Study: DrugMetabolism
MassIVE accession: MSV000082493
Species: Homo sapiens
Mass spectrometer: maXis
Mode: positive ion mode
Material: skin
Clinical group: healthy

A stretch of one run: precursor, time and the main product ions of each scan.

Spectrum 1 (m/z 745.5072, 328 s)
strong (>30%): 745.507
medium (5-30%): 743.495
weak (<5%): 103.071 144.077 255.800 283.271 287.232 299.055 309.279 323.149 324.192 337.107 365.129 380.673 429.372 430.373 452.260 510.516 621.521 626.332 701.459 738.007 741.544 742.267 742.500 742.554 743.665 743.989

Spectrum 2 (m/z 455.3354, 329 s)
strong (>30%): 455.338
medium (5-30%): 437.344 452.332 453.331
weak (<5%): 97.099 115.077 121.097 123.114 135.114 185.109 191.154 191.183 205.152 217.084 217.133 238.146 239.120 249.178 263.163 311.276 351.265 357.235 367.348 417.362 419.327 427.361 438.348 453.401

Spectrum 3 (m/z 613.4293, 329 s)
strong (>30%): 613.428
weak (<5%): 133.082 169.081 217.196 311.283 317.205 355.065 391.200 437.344 599.373 610.325 610.398 610.449 611.295 611.404 611.911

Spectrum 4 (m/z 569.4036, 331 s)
strong (>30%): 569.402
medium (5-30%): 567.379 567.417
weak (<5%): 85.059 117.062 122.101 143.097 149.052 163.148 164.139 207.135 210.021 255.022 256.239 287.202 338.243 409.227 495.309 513.010 548.278 551.396 552.854 553.441 560.432 565.837 565.888 566.407 567.309

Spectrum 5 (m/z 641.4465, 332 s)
strong (>30%): 641.455
medium (5-30%): 325.203 638.514
weak (<5%): 99.077 141.125 151.074 166.089 215.132 281.237 295.238 305.155 313.851 323.234 325.270 326.200 337.111 349.198 349.228 370.665 427.356 437.347 617.824 620.515 620.938 621.478 638.465 639.377 639.471

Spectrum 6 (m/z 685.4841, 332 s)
strong (>30%): 685.484
medium (5-30%): 283.255 683.482
weak (<5%): 124.077 133.084 146.087 217.102 269.172 309.274 313.275 337.112 347.227 349.189 351.144 351.727 352.215 352.762 369.082 372.098 391.218 666.486 666.579 682.486 682.527 682.587 682.820 683.336 683.416

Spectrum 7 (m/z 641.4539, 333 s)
strong (>30%): 641.452
medium (5-30%): 337.107
weak (<5%): 79.048 81.024 199.160 207.140 213.796 247.831 271.950 277.112 305.155 311.298 325.203 331.234 331.288 358.206 391.303 431.311 483.302 505.331 544.876 597.320 632.259 634.947 638.358 638.499 638.602 639.419

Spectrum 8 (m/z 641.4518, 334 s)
strong (>30%): 641.456
weak (<5%): 133.085 137.099 157.107 201.160 202.123 233.167 283.261 284.269 301.178 302.206 321.232 325.201 337.103 338.100 365.138 387.253 388.239 396.330 469.320 484.380 638.378 638.435 638.510 638.920 639.384 639.440 639.496

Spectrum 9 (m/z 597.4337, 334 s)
strong (>30%): 597.431
medium (5-30%): 594.481 595.368
weak (<5%): 85.028 89.055 123.111 149.116 197.006 208.097 219.098 247.200 261.147 357.062 387.153 396.375 405.323 425.307 451.297 555.435 565.798 576.515 584.852 594.396 594.434 594.910 595.487 595.545 595.645

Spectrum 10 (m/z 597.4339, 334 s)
strong (>30%): 597.433
weak (<5%): 81.067 101.056 133.084 139.073 139.109 200.119 233.072 255.174 259.204 263.233 264.224 277.225 285.963 309.278 403.272 408.201 417.213 425.213 445.227 458.322 558.017 575.300 583.578 595.266 595.348 595.400 595.448

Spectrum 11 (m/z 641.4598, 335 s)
strong (>30%): 641.458
medium (5-30%): 325.199 639.438 639.491
weak (<5%): 133.086 172.096 177.109 268.078 274.165 297.229 314.167 337.117 340.310 360.239 373.266 467.369 482.223 526.607 538.453 557.493 622.589 626.551 637.502 638.459 638.509 638.627 638.919 639.870

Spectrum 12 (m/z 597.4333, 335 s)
strong (>30%): 595.346 597.433
medium (5-30%): 261.125 539.281
weak (<5%): 99.115 101.055 123.090 124.117 133.082 136.117 163.067 181.123 193.124 233.069 267.166 279.231 280.234 293.207 297.246 311.291 337.103 407.324 493.294 505.400 594.402 594.588 595.263 595.436

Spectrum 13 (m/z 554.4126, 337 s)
strong (>30%): 551.632 554.412
medium (5-30%): 140.047 165.093 217.101 371.230 393.353 550.625 551.393 551.699 552.353 552.636
weak (<5%): 79.016 89.057 109.101 134.086 139.108 189.165 223.061 235.084 280.254 293.265 297.094 299.347 337.103 479.466 493.391 552.851

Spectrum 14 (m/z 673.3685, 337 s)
strong (>30%): 407.204 670.451 670.950 671.460 673.366
medium (5-30%): 131.065 149.056 205.172 221.141 225.169 228.124 235.152 309.245 337.095 341.207 359.228 365.119 365.140 391.202 408.211 414.239 424.345 552.334 653.518 655.384 657.426 671.006 671.348

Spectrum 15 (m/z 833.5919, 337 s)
strong (>30%): 833.596
medium (5-30%): 180.107 184.075 195.103 237.132 275.179 283.268 365.134 375.226 395.189 445.082 469.322 519.361 542.666 554.896 562.821 612.446 677.844 737.607 765.846 789.578 801.322 827.407 829.505 829.551 829.592 830.601 831.588

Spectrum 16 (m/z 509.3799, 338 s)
strong (>30%): 509.383
medium (5-30%): 471.353 507.366
weak (<5%): 81.022 83.081 86.100 109.069 121.098 169.086 173.079 177.164 191.173 222.157 265.166 293.266 341.203 353.320 355.282 371.368 459.342 465.332 466.338 469.337 491.410 506.392 507.267 507.292 507.333

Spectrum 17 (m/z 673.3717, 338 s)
strong (>30%): 670.458 670.952 671.457 673.369
medium (5-30%): 145.018 173.133 179.119 189.106 199.130 231.132 313.296 324.017 330.175 337.105 360.995 365.136 393.174 415.247 423.351 443.303 447.359 459.326 541.721 615.420 637.343 656.469 669.428 671.285

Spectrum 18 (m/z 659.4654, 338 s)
strong (>30%): 657.492 659.462
medium (5-30%): 89.055 117.087 137.087 175.134 186.122 189.109 233.173 241.199 244.163 277.246 305.154 447.293 453.212 467.803 469.323 470.865 495.269 538.478 585.316 603.460 639.440 655.430 655.472 656.411 656.480 657.398

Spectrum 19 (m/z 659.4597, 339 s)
strong (>30%): 186.119 656.477 657.493
medium (5-30%): 81.025 101.091 115.076 117.087 175.130 196.773 210.116 215.140 227.128 244.165 273.185 305.157 360.741 401.222 436.829 447.287 469.345 563.381 619.433 639.382 639.451 655.867 656.209 656.565 659.453

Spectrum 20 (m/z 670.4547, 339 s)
strong (>30%): 670.453
medium (5-30%): 147.115 325.197 365.156 667.080 667.432 667.518 668.399 668.471 668.512 668.782
weak (<5%): 108.084 141.088 159.997 166.085 194.124 195.109 273.188 289.089 309.288 367.173 383.214 411.372 622.441 638.375 650.416 666.618 667.215

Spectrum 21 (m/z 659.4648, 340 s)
strong (>30%): 186.123 657.486
medium (5-30%): 81.025 99.075 117.088 157.103 175.135 177.114 207.146 215.141 233.168 244.163 247.832 255.157 257.813 305.149 305.878 331.195 371.239 389.250 401.211 447.282 469.347 563.388 621.409 640.457 656.474 656.520

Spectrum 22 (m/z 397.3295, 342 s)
strong (>30%): 397.330
medium (5-30%): 133.098 147.115 173.130 289.286 299.164 395.287 395.359
weak (<5%): 83.071 106.034 106.068 109.096 157.094 159.116 171.114 179.142 187.136 188.149 209.076 209.150 231.175 242.192 255.146 313.121 323.139 333.322 371.319 388.016

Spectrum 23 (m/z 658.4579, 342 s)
strong (>30%): 117.088 214.138 243.159 341.154 447.294 496.342 553.362 655.467 656.443 656.487 656.735
medium (5-30%): 101.090 115.073 159.130 177.109 185.118 188.100 273.184 305.156 331.154 359.739 389.244 397.256 438.290 496.833 505.333 621.406 655.931

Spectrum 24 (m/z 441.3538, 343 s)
strong (>30%): 423.323 439.334 441.356
medium (5-30%): 89.013 93.068 119.080 123.063 159.075 159.113 165.105 169.118 174.135 175.148 179.062 191.178 199.131 213.165 214.178 228.181 229.163 233.194 337.092 397.344 406.336 421.301 421.359 425.351 427.352

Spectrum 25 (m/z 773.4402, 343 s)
strong (>30%): 459.323
medium (5-30%): 337.103 460.327 770.583 771.529 773.436
weak (<5%): 208.133 311.290 325.218 338.116 338.345 339.110 405.232 429.327 438.295 455.368 456.368 459.391 461.328 463.349 467.317 577.367 594.588 769.580 769.682 770.525 770.642 770.698

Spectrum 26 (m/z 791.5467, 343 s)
strong (>30%): 789.573 791.549
medium (5-30%): 184.070 275.197 326.196 337.101 449.327 459.327 462.656 691.478 787.508 787.551 788.472 788.531 788.575
weak (<5%): 99.074 233.180 267.159 271.125 295.223 314.216 352.157 448.220 573.387 574.563 724.950 788.300 789.194

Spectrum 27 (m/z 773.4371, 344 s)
strong (>30%): 337.109 459.324 460.326
medium (5-30%): 124.074 184.212 336.685 461.328 769.584 770.477 770.576 770.670 771.454 771.547
weak (<5%): 117.084 157.143 164.118 175.132 207.019 233.225 248.156 311.284 321.208 460.283 477.318 489.365 709.404 770.005 770.969

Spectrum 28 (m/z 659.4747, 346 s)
strong (>30%): 659.472
medium (5-30%): 657.487
weak (<5%): 85.085 99.076 123.039 185.126 194.996 248.160 302.209 305.156 311.297 313.271 322.191 351.222 371.348 375.245 380.240 384.388 389.287 467.304 496.821 605.515 655.935 656.041 656.395 656.455 656.500 656.927

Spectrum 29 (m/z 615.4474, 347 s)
strong (>30%): 615.445
medium (5-30%): 613.463
weak (<5%): 95.083 145.091 155.092 162.983 167.057 195.097 229.090 261.128 275.274 287.139 289.170 302.186 308.927 309.170 309.278 313.201 468.298 476.286 580.552 601.260 612.400 612.445 612.644 612.894 613.370 613.612

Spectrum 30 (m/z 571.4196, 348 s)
strong (>30%): 571.419
medium (5-30%): 569.441
weak (<5%): 97.094 117.094 157.118 196.122 222.141 233.061 251.212 255.118 261.219 285.274 295.237 309.184 351.173 365.142 397.133 411.378 439.224 471.331 496.324 547.350 550.013 553.424 554.461 568.372 568.436 569.377

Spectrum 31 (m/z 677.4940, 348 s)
strong (>30%): 337.105 365.136
medium (5-30%): 108.080 117.086 137.102 175.132 204.149 233.175 262.195 338.111 366.139 675.460
weak (<5%): 87.040 99.074 102.095 146.110 166.124 176.132 289.213 292.226 349.267 367.141 367.265 507.380 574.409 673.548 674.477 675.512

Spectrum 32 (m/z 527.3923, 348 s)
strong (>30%): 527.392
medium (5-30%): 525.417
weak (<5%): 99.039 147.061 163.113 171.104 172.136 173.070 194.080 223.142 227.127 227.153 238.981 245.129 265.176 268.054 274.091 300.281 341.306 387.341 486.358 487.392 496.291 517.240 524.361 524.414 524.608 525.331

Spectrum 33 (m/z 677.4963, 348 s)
strong (>30%): 337.104 365.137
medium (5-30%): 87.039 108.082 115.075 117.085 137.103 157.119 166.125 175.130 233.176 291.213 338.107 366.140 674.468 675.446
weak (<5%): 99.075 101.091 114.063 173.114 204.150 227.203 251.191 262.196 291.731 367.270 425.313 674.395

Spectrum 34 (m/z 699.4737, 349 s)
strong (>30%): 699.474
medium (5-30%): 697.470
weak (<5%): 117.084 175.133 189.091 215.150 221.139 224.095 244.160 273.191 295.011 297.083 337.106 347.149 357.277 399.232 404.204 409.293 423.362 468.371 474.815 579.355 695.469 696.420 696.481 696.592 697.001 697.520

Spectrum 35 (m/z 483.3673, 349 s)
strong (>30%): 483.367
medium (5-30%): 332.978 466.401 480.371 481.370
weak (<5%): 123.076 130.019 133.076 137.051 140.040 163.074 167.138 233.065 281.195 293.287 311.260 341.268 361.293 411.236 413.283 417.420 418.134 439.310 459.002 462.202 465.379 468.356 481.267

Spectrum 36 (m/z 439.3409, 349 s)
strong (>30%): 437.343 439.345
medium (5-30%): 107.083 177.161 200.996 205.161 217.199 257.151 269.227 345.277 423.360
weak (<5%): 111.074 151.091 161.138 167.142 203.173 229.136 233.186 245.228 255.202 275.202 299.191 313.286 325.284 395.329 419.328 424.365 437.748

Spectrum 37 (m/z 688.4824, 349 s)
strong (>30%): 81.026 117.087 157.105 166.089 175.134 177.117 185.118 186.121 192.124 215.142 243.149 423.357 447.286 505.331 563.387 685.433 685.465 685.528 686.452 686.486
medium (5-30%): 115.070 206.138 293.209 387.232 389.266 445.116 667.463 679.456

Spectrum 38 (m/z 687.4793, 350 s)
strong (>30%): 185.107 214.136 215.137 243.157 245.176 273.192 389.263 505.340 684.458 684.959 685.435 685.502
medium (5-30%): 115.073 117.089 157.097 159.136 223.025 225.041 244.158 302.201 321.241 355.078 387.234 422.348 476.440 621.412 672.198 685.401

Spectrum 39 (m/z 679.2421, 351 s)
strong (>30%): 337.104 365.135
medium (5-30%): 115.070 338.105 366.138 367.144 677.465
weak (<5%): 87.037 103.070 108.084 124.075 137.111 160.138 166.125 175.130 240.089 248.043 267.126 283.260 340.079 362.042 423.361 435.217 598.902 676.428 676.490 676.662 677.385

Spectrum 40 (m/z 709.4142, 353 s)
strong (>30%): 365.136 707.490 709.413
medium (5-30%): 99.075 101.094 108.080 117.086 163.076 175.129 195.145 204.158 224.169 233.174 337.104 338.112 366.141 651.338 652.344 707.390 707.587 707.692
weak (<5%): 157.122 244.101 262.193 265.146 365.090 688.703 706.518

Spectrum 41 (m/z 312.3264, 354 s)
strong (>30%): 312.326
medium (5-30%): 149.059
weak (<5%): 83.080 97.056 98.073 99.039 116.963 118.967 133.971 135.076 158.152 159.156 161.095 175.971 190.164 195.113 209.139 211.108 215.161 217.193 220.122 236.011 243.245 252.032 252.980 255.162 271.166 301.178

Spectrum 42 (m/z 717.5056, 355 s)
strong (>30%): 117.088 175.132 186.123 215.142 244.164 273.189 302.202 715.524
medium (5-30%): 81.024 115.069 137.105 157.101 159.136 206.137 233.175 243.159 302.707 360.250 371.239 389.239 445.279 447.299 487.317 505.331 563.371 619.408 679.453 714.453

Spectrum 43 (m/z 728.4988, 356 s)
strong (>30%): 728.497
medium (5-30%): 117.087 233.173 337.105 724.966 725.476 725.560
weak (<5%): 101.087 137.102 157.118 175.129 195.150 199.122 215.164 233.150 244.161 338.100 384.324 415.365 417.364 447.285 479.375 659.506 724.470 725.999 726.469 726.490 726.562

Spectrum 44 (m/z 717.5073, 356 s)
strong (>30%): 115.072 117.085 175.131 185.115 186.125 214.135 215.143 233.176 244.169 273.190 302.207 389.253 505.333 563.377 715.530
medium (5-30%): 81.023 156.094 157.103 177.110 235.152 273.697 331.214 447.290 561.365 621.420 622.424 679.452 713.967

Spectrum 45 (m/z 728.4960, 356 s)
strong (>30%): 728.497
medium (5-30%): 81.025 175.131 233.174 337.108 725.473 726.565
weak (<5%): 117.089 133.085 137.105 159.119 195.148 215.143 289.194 290.225 291.221 331.206 383.254 416.359 447.289 619.522 679.472 724.455 724.964 725.536 725.970 726.027 726.508

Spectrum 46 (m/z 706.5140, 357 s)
strong (>30%): 115.071 137.104 166.129 175.131 195.148 233.175 365.133 366.143 702.956 703.520
medium (5-30%): 100.079 101.094 108.080 117.084 118.096 157.118 159.133 176.135 204.151 231.159 262.193 267.195 291.222 367.137 367.259 703.460 704.475 704.520

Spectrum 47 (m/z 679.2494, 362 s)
strong (>30%): 337.103 365.136
medium (5-30%): 338.107 366.139 677.460
weak (<5%): 133.079 137.100 178.107 181.118 217.102 275.277 315.125 365.067 365.196 367.142 399.210 463.370 468.315 555.546 630.239 632.464 662.728 663.509 664.493 676.526 676.616 677.386 677.572

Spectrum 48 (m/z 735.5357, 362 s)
strong (>30%): 108.081 115.072 117.089 166.128 175.132 195.150 233.174
medium (5-30%): 99.075 101.092 137.103 157.118 244.165 262.200 267.176 286.855 292.224 313.707 322.224 331.219 337.102 347.243 409.260 421.243 496.319 525.341 732.550 733.508 733.574

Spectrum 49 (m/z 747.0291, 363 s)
strong (>30%): 273.186 447.296 744.844 745.179 745.510
medium (5-30%): 115.071 117.085 157.116 163.129 175.132 186.125 214.136 215.144 233.176 234.171 243.157 244.171 302.211 331.229 337.106 371.239 389.250 505.333 506.334 563.383 737.499 743.594 744.551

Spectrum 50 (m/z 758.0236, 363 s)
strong (>30%): 758.019
medium (5-30%): 117.086 337.107 755.529 755.587 756.510
weak (<5%): 125.090 158.086 159.134 175.130 204.156 215.138 227.173 261.103 273.186 331.222 365.127 367.274 411.364 445.235 458.322 528.351 657.403 744.415 754.512 755.035 755.334 756.035

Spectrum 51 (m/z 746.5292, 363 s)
strong (>30%): 117.085 175.132 186.125 215.143 244.168 302.208 744.846
medium (5-30%): 81.026 101.091 157.105 157.119 177.116 185.114 214.136 233.171 273.184 291.218 331.228 387.239 389.245 445.270 447.295 503.309 505.334 621.414 679.456 737.506 743.565
